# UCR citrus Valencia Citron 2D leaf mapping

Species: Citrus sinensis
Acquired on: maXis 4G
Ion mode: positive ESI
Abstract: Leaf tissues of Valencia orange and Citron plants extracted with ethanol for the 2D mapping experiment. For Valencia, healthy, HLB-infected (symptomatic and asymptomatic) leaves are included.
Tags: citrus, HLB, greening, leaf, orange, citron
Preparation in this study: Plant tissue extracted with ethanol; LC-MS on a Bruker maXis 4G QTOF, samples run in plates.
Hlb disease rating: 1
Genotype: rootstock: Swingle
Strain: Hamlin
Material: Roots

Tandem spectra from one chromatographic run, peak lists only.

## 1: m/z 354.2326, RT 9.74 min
strong (>30%): 354.2328
medium (5-30%): 143.0912 196.1114 199.1496 205.1211 223.1263 317.2433 318.2665 331.3020 352.2395
weak (<5%): 135.0247 289.0635 301.1884 330.0628

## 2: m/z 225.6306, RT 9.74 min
strong (>30%): 196.1107 205.1196 214.1238
medium (5-30%): 133.1038 161.9679 162.1202 163.9706 181.9769 201.0726 205.0859 207.8753 213.0562 214.0970 221.1503

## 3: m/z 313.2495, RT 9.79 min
strong (>30%): 313.2528
medium (5-30%): 116.9635 149.0566 183.0288 200.0480 215.0532 231.8177 248.9356 250.1572 250.9370 257.0842 264.8690 272.3064 285.9021

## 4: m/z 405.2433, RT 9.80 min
strong (>30%): 189.0556 255.1031 403.1895 405.2457
medium (5-30%): 95.0872 107.0846 163.1469 190.0587 229.0841 243.1015 269.1199 271.1312 281.1155 295.1333

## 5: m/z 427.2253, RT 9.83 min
strong (>30%): 381.2109 427.2239
medium (5-30%): 136.9247 231.9612 313.2616 325.1468 326.1549 330.9866 339.1611 366.2005 381.1212 383.2109 407.0560 425.3795

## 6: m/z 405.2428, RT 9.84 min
strong (>30%): 189.0560 403.1880 405.2410
medium (5-30%): 81.0691 95.0880 149.1318 203.0685 243.1046 255.1027 256.1014 269.1169 281.1141 283.1345 311.1668

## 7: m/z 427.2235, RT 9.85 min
strong (>30%): 381.2068 427.2264
medium (5-30%): 101.0699 214.0491 250.1108 288.9171 316.0044 339.1576 340.1635 342.1232 379.0645 382.2104 383.2106 418.9896

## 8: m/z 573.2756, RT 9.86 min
strong (>30%): 250.1595
medium (5-30%): 234.1274 235.1362 251.1606 308.0939 324.1273 381.2089 573.2807
weak (<5%): 177.1275 220.1137 236.1368 294.0746 316.2043 345.2264

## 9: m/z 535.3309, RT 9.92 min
strong (>30%): 252.1759
medium (5-30%): 181.0899 196.1129 253.1791 535.3334
weak (<5%): 197.1174 237.1497 250.1588 447.2799

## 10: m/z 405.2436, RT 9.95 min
strong (>30%): 189.0552 203.0715 243.1013 255.1032 269.1181 405.2423
medium (5-30%): 81.0708 131.0482 159.0477 163.1477 190.0573 256.1032 270.1196 281.1207

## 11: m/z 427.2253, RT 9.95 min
strong (>30%): 427.2260
medium (5-30%): 265.0884 266.1580 300.9068 313.1393 367.0395 381.2071 382.8507
weak (<5%): 101.0718 194.0520 273.2179 320.0981 374.2216 382.2001

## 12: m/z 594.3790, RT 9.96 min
strong (>30%): 594.3817
medium (5-30%): 410.7509 523.8418
weak (<5%): 203.0712 345.6984 359.2161 368.2180 372.2416 415.7439 424.2543 467.2945 472.7896 478.8102 533.2524

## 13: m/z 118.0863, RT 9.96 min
strong (>30%): 118.0867
medium (5-30%): 116.9699 117.9587 118.0650

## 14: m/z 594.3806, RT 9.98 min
strong (>30%): 594.3795
medium (5-30%): 101.0692 229.0682 328.8851 359.2122 383.2131 403.1833 421.2161 438.2583 450.3056 477.2784 478.2095 591.2889 592.2612

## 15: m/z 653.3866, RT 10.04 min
strong (>30%): 653.3879
medium (5-30%): 241.2146 413.1772
weak (<5%): 209.0836 227.0874 242.2189 267.1233 338.1063 409.2588 414.1776 449.2898 453.2015 650.2264 651.2424

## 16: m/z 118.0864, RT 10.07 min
strong (>30%): 118.0859
medium (5-30%): 94.9436

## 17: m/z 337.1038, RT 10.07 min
strong (>30%): 331.2173 335.2280 337.1064
medium (5-30%): 78.9844 83.0477 95.1256 241.2183 275.2523 294.7433 313.1971 314.2068 315.0576 332.2189 335.1870

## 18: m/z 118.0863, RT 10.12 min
strong (>30%): 118.0867
medium (5-30%): 115.5266

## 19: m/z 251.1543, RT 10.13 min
strong (>30%): 219.1368 228.1383
medium (5-30%): 97.1038 128.9861 146.9957 158.0633 165.0028 172.8663 210.1274 234.1328 235.1355 237.0970 237.1421 241.1519

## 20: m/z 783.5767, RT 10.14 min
strong (>30%): 403.2827 404.2859
medium (5-30%): 120.0706 184.0725 197.1177 234.1251 268.7287 403.1876 404.2113
weak (<5%): 403.1343 475.1728 521.0958 540.2886 556.7826

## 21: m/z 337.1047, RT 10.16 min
strong (>30%): 337.1064
medium (5-30%): 159.1206 181.0818 202.0368 256.3112 284.1662 294.0747 299.1129 299.1747 303.0916 315.1459 317.1733 318.2781 335.2238

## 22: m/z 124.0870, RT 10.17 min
strong (>30%): 124.0867
weak (<5%): 84.9581

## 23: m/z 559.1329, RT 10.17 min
strong (>30%): 559.1320
weak (<5%): 121.0248 223.0632 225.0631 226.0446 287.0035 301.0623 357.0710 371.0920 373.1041 519.4092 538.8984 557.2936 557.3302

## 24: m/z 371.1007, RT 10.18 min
strong (>30%): 285.0118 286.0236 299.0657 355.0706
medium (5-30%): 109.0692 147.0143 212.1465 266.9976 283.0323 289.0867 324.0934 334.1598 337.6646 357.0581

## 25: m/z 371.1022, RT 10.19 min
strong (>30%): 285.0093 355.0729 356.0715
medium (5-30%): 91.0566 114.0779 121.0220 167.0559 221.1500 268.9782 269.9775 283.0355 299.0595 308.9577 357.0639

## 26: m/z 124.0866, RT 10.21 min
strong (>30%): 124.0869
medium (5-30%): 84.9599

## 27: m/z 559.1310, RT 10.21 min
strong (>30%): 559.1323
medium (5-30%): 373.1029
weak (<5%): 112.0274 225.0634 226.0461 281.0536 357.0709 371.1104 372.0951 374.0900 385.1655 389.8124 506.5371 515.1976

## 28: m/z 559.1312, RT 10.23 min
strong (>30%): 559.1306
medium (5-30%): 114.0266 125.0252 299.0591 372.0339 374.1113 472.2163 481.6648 497.1979 557.3169
weak (<5%): 356.1760 373.0971 453.6770 546.5414

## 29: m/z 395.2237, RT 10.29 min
strong (>30%): 395.2193
medium (5-30%): 163.1468 199.9631 211.0897 217.8911 277.8534 282.8400 331.1754 339.2220 353.2864 364.2235 365.1752 367.1893 380.1989

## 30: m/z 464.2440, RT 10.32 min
strong (>30%): 314.1023 464.2405
medium (5-30%): 135.1180 139.0776 163.1508 213.0379 230.8625 296.0899 309.1012 314.0556 316.1079 326.0904 334.1325 340.1098

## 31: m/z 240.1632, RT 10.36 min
strong (>30%): 131.0007 149.0138 167.0208 217.1470 226.1512
medium (5-30%): 113.1354 148.9151 151.1477 185.1261 208.1409 229.1607
weak (<5%): 145.9491 200.0485 231.2010

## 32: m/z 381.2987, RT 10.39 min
strong (>30%): 381.2980
medium (5-30%): 378.7922 379.2988
weak (<5%): 149.0121 223.0493 309.7340 313.1500 325.1499 342.2413 359.2540 360.2519 377.2611 379.2477 379.7943

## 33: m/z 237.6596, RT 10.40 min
strong (>30%): 149.0141 217.1470 226.1501
medium (5-30%): 123.1179 131.0033 167.0242 185.0345 199.1513 208.1423 216.1684 220.2401 223.1149 236.1483
weak (<5%): 109.0984

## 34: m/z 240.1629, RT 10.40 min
strong (>30%): 131.0020 149.0117 167.0238 217.1446 226.1523
medium (5-30%): 81.0685 100.9907 112.0280 137.0129 169.0615 208.1408 219.1247 219.9998 234.2050

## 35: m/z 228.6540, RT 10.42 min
strong (>30%): 175.0385 187.0352
medium (5-30%): 115.0565 131.0508 163.9626 173.0598 187.0753 189.0551 197.0609 211.0736 213.0539 214.0623 217.1447 226.1467

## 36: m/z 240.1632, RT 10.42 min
strong (>30%): 131.0019 149.0134 167.0208 217.1469 226.1581
medium (5-30%): 81.0674 85.0999 95.0821 128.1522 148.9951 200.1483 204.1579 208.1446 228.1587

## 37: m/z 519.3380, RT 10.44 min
strong (>30%): 252.1757
medium (5-30%): 168.0819 180.0815 181.0918 183.1008 196.1099 250.1623 252.1385 253.1791 266.1527 381.3048
weak (<5%): 158.9696 403.7609 517.3488

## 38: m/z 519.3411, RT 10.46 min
strong (>30%): 196.1116 252.1746
medium (5-30%): 168.0766 195.1024 220.1119 222.1279 252.1451 253.1800 268.1710 335.0767 437.2941 443.9261 501.3444 510.7086

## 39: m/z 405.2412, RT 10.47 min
strong (>30%): 243.1042 405.2430
medium (5-30%): 128.0631 213.0590 227.0745 243.0840 244.1047 368.9715 373.2144
weak (<5%): 115.9561 227.1906 249.0997 308.9144 361.7106

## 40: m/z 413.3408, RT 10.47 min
strong (>30%): 413.3425
medium (5-30%): 93.0712 109.1054 147.1137 161.1357 197.1349 215.1418 357.8753 375.1978 381.1573 382.7040 395.3354 411.2220 411.3205

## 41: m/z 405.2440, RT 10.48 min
strong (>30%): 243.1001 405.2443
medium (5-30%): 244.1007
weak (<5%): 165.0705 185.0606 200.0834 211.0754 212.0856 213.0589 227.0682 228.0752 281.1210 373.2172 403.2001

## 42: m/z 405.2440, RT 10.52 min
strong (>30%): 243.1014 405.2438
weak (<5%): 215.1737 224.2526 227.0728 242.1115 283.1360 296.0726 307.0004 310.0329 369.9688 375.6617 382.3478 401.3121

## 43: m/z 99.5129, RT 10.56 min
strong (>30%): 97.0117 99.5127
medium (5-30%): 87.5274 88.0025 88.5287 92.9472

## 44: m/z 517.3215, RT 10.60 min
strong (>30%): 250.1602
medium (5-30%): 196.1141 220.1141 234.1282 235.1366 236.1431 251.1654 517.3198
weak (<5%): 194.0984 237.1476 350.2276 445.2648 446.2815 515.2817

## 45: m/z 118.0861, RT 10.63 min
strong (>30%): 118.0860
medium (5-30%): 94.9425

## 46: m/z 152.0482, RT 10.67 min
strong (>30%): 152.0480
medium (5-30%): 135.9268 146.0282
weak (<5%): 122.0585

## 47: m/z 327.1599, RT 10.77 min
strong (>30%): 271.0992 297.1142 327.1574
medium (5-30%): 181.0703 211.0740 239.0713 242.0599 253.0902 259.0992 261.8969 279.9092 285.1100 298.1101 312.1255

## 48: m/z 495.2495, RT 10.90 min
strong (>30%): 335.1272 495.2503
medium (5-30%): 83.0842 196.1288 248.9819 249.2522 255.2188 336.1237 405.2792 440.0180 448.8350 489.1731
weak (<5%): 147.0581 294.0744

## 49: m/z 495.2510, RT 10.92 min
strong (>30%): 335.1290 495.2516
medium (5-30%): 387.2598 405.2682 436.1409
weak (<5%): 83.0841 124.0849 258.1238 316.1982 330.9879 336.1291 390.2042 406.4746 461.3615

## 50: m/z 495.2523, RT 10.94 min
strong (>30%): 335.1308 495.2502
medium (5-30%): 85.0720 177.1213 250.1583 263.1305 316.8570 336.1257 376.9974 388.2538 424.7189 446.8208 483.7919 493.3581

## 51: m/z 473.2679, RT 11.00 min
strong (>30%): 313.1436 473.2725
medium (5-30%): 229.0500 257.0802 259.0988 271.0958 314.1476 417.2099 471.2505
weak (<5%): 161.1369 272.0986 284.8085 285.1551 443.6528

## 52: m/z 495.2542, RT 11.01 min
strong (>30%): 335.1251 336.1308 495.2477
medium (5-30%): 210.8941 265.0858 267.0978 272.9496 290.0798 337.1308 338.1754 376.1392 383.0282 403.1978 449.2682

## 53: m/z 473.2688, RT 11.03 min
strong (>30%): 313.1444 473.2701
medium (5-30%): 217.0522 229.0877 257.0819 258.0858 271.0944 271.1333 272.1021 314.1530 417.2030 471.2416
weak (<5%): 243.1006 285.1091

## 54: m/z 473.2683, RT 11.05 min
strong (>30%): 313.1457
medium (5-30%): 101.9595 161.1266 173.0683 194.1007 203.0355 217.0483 257.0714 268.0657 271.0995 272.1263 314.1498 471.2455 471.2802

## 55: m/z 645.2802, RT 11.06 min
strong (>30%): 645.2834
medium (5-30%): 265.0847 403.1882
weak (<5%): 117.0934 137.0944 184.8899 213.0546 357.0106 359.2495 404.1810 421.2016 537.7844 603.7153 621.8872

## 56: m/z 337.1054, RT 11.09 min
strong (>30%): 298.3105 337.1047
medium (5-30%): 85.1014 93.9917 139.9666 224.1445 229.0963 233.8981 256.2647 299.3102 307.8736 317.1754 333.8667 335.2391

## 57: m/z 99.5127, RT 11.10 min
strong (>30%): 97.0112 99.5122
medium (5-30%): 76.9331 88.0024 88.5061

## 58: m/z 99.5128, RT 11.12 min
strong (>30%): 88.0044 97.0088 98.0082
medium (5-30%): 96.0433

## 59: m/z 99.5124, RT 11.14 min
strong (>30%): 97.0099
medium (5-30%): 88.0032 90.0009 98.0057

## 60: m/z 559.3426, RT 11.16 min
strong (>30%): 381.2077 382.2064
medium (5-30%): 269.0824 297.1506 325.1423 339.1597 353.2158 381.1415 559.3492
weak (<5%): 161.1304 258.0852 360.1168 383.2187 494.2374

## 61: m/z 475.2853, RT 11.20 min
strong (>30%): 313.1446 475.2847
medium (5-30%): 161.1346 257.0841 259.0966 271.0951 297.1124 314.1454 419.2227
weak (<5%): 109.1026 173.1363 311.1286 315.1492 325.1453

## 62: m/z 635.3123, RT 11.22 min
strong (>30%): 338.1044 589.2717 635.3113
medium (5-30%): 252.1763 310.1091 311.1127 339.1064 340.1182 587.2538 590.2775 633.2934
weak (<5%): 182.0967 250.1600 591.2728

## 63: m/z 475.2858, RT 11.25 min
strong (>30%): 313.1445 475.2856
medium (5-30%): 257.0793 259.0969 314.1478 419.2223
weak (<5%): 149.1320 203.0356 217.0527 229.1929 243.0638 271.0985 297.1128 420.2290

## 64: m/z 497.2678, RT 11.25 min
strong (>30%): 497.2686
medium (5-30%): 250.1587
weak (<5%): 151.1149 166.0668 220.1146 234.1298 235.1290 265.0036 295.7216 335.1204 353.1200 377.2215 428.7527 493.0243

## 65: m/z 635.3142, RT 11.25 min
strong (>30%): 252.1738 310.1098 338.1039 589.2676 633.3030 635.3137
medium (5-30%): 249.1529 339.1006 405.2991 587.2551 588.2590 590.2783 633.2590 633.4650

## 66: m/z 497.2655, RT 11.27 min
strong (>30%): 250.1591 497.2639
medium (5-30%): 136.0417 192.0835 220.1167 234.1414 235.1385 252.0793 254.2322 306.7996 312.1405 337.1284 427.2171 494.7863

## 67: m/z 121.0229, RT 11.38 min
strong (>30%): 108.5176
medium (5-30%): 90.5267 100.5100 101.5083 109.5136 109.6003 112.0084 117.5210 121.0224

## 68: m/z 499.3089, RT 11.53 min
strong (>30%): 250.1608 497.2931
medium (5-30%): 143.0774 162.9062 234.1272 235.1363 250.0766 251.1587 276.1489 284.1490 300.8360 377.2009 483.2717 484.2943

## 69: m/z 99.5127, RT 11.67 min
strong (>30%): 88.0066 96.8634 97.0083 98.0112
medium (5-30%): 84.9436 92.9455 96.9902

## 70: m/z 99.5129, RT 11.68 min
strong (>30%): 97.0091
medium (5-30%): 75.9480 96.9874 98.0069

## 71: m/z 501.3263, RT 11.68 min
strong (>30%): 250.1596
medium (5-30%): 234.1301 235.1369 251.1652
weak (<5%): 181.0934 208.1120 220.1105 236.1380 248.1478 252.1701 337.1655

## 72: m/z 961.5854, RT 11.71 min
strong (>30%): 961.5928
medium (5-30%): 164.2035 200.0416 270.7347 414.8718 422.9600 521.3083 543.3468 682.3546 736.5443 737.5278 801.5743 958.0442 959.9936

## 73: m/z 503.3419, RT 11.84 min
strong (>30%): 252.1751
medium (5-30%): 196.1113 197.1154 253.1772 503.3421
weak (<5%): 181.0848 209.8187 237.1543 250.1745 352.1894 369.0087 447.2734 500.3144 501.3739

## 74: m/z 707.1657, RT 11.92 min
strong (>30%): 707.1686
medium (5-30%): 703.3030
weak (<5%): 190.9023 225.0480 285.0119 286.0094 299.0776 355.0673 371.0898 372.0995 373.0648 431.0947 447.1232 704.4791

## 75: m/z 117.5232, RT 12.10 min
strong (>30%): 94.9440
medium (5-30%): 76.9308

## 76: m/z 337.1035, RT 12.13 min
strong (>30%): 337.1024
medium (5-30%): 150.0350 153.0522 170.9255 217.0904 255.8932 258.1306 262.8344 269.0715 277.1871 288.8998 308.8462 335.2237 335.2545

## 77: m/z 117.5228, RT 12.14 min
strong (>30%): 75.9347 76.9332 94.9447

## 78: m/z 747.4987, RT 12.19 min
strong (>30%): 148.9987 575.5057 621.4806 622.4906 745.4858 747.4899
medium (5-30%): 181.0876 195.0056 314.2013 380.8055 576.5025 599.5054 600.5015 621.3040

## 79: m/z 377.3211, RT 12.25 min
strong (>30%): 377.3182
medium (5-30%): 107.0874 125.1300 181.0970 185.0242 195.1096 196.1306 237.1614 251.1741 252.1845 253.1887 293.2353 294.2307 297.1144

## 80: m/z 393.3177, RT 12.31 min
strong (>30%): 393.3174
medium (5-30%): 214.1355 250.1581 268.1811 270.1908
weak (<5%): 90.9752 120.0431 136.1384 158.9608 163.1556 225.9100 251.0742 269.1849 341.6586

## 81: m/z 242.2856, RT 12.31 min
strong (>30%): 242.2831
medium (5-30%): 91.9774 121.0758 139.1519 157.0786 177.0690 184.8905 189.0536 201.0531 212.9204 213.0609 215.0706 218.0321 232.0388

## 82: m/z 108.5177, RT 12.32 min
strong (>30%): 97.0109 98.0125 107.0165

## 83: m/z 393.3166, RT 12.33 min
strong (>30%): 393.3168
medium (5-30%): 109.1033 111.1257 132.0929 196.1115 209.1934 234.9353 235.1405 250.1522 252.1473 268.1819 270.1979 299.2028 305.7031

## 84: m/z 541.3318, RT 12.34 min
strong (>30%): 381.2068 541.3326
medium (5-30%): 325.1399 339.1623 382.2102
weak (<5%): 269.0868 282.2829 283.0930 313.1432 326.1528 353.2170 383.2006

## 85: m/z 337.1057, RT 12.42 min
strong (>30%): 193.9660 198.8880 199.0228 226.0310 234.0091 252.0757 254.0437 265.1948 306.8730 321.1830 335.1886

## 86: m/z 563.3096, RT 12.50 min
strong (>30%): 403.1882 563.3104
medium (5-30%): 404.1934
weak (<5%): 167.0513 216.9293 221.1333 392.9377 405.1973 444.2097 447.7229 466.8025 546.6377 551.2985 560.3024

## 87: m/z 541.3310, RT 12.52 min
strong (>30%): 381.2078 541.3307
medium (5-30%): 297.1156 313.1412 325.1418 339.1597 382.2106 383.2149 539.3190
weak (<5%): 271.1426 326.1521 374.8733 422.2482 539.4575

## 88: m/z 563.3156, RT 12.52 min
strong (>30%): 403.1889 563.3140
medium (5-30%): 140.0714 310.3299 327.3391 334.1199 398.2471 404.1949 561.3256
weak (<5%): 234.8799 310.3021 335.1259 405.1997 446.9492

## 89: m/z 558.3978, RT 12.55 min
strong (>30%): 166.0506 396.2497 397.2570
medium (5-30%): 80.9458 121.1015 151.0614 234.1245 250.1684 296.0745 328.1926 329.1924 342.7783 343.7697 396.1850

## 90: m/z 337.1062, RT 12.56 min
strong (>30%): 337.1064
medium (5-30%): 95.0111 98.1057 137.0908 190.9011 198.8864 204.8998 211.8043 264.0671 311.8917 320.2128 322.3218 335.1234 335.3058

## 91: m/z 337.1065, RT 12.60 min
strong (>30%): 337.1079
medium (5-30%): 109.1035 154.1245 165.1594 205.1957 208.9016 212.0363 228.0317 270.8525 290.8657 306.8245 309.8656 310.0769 310.0993
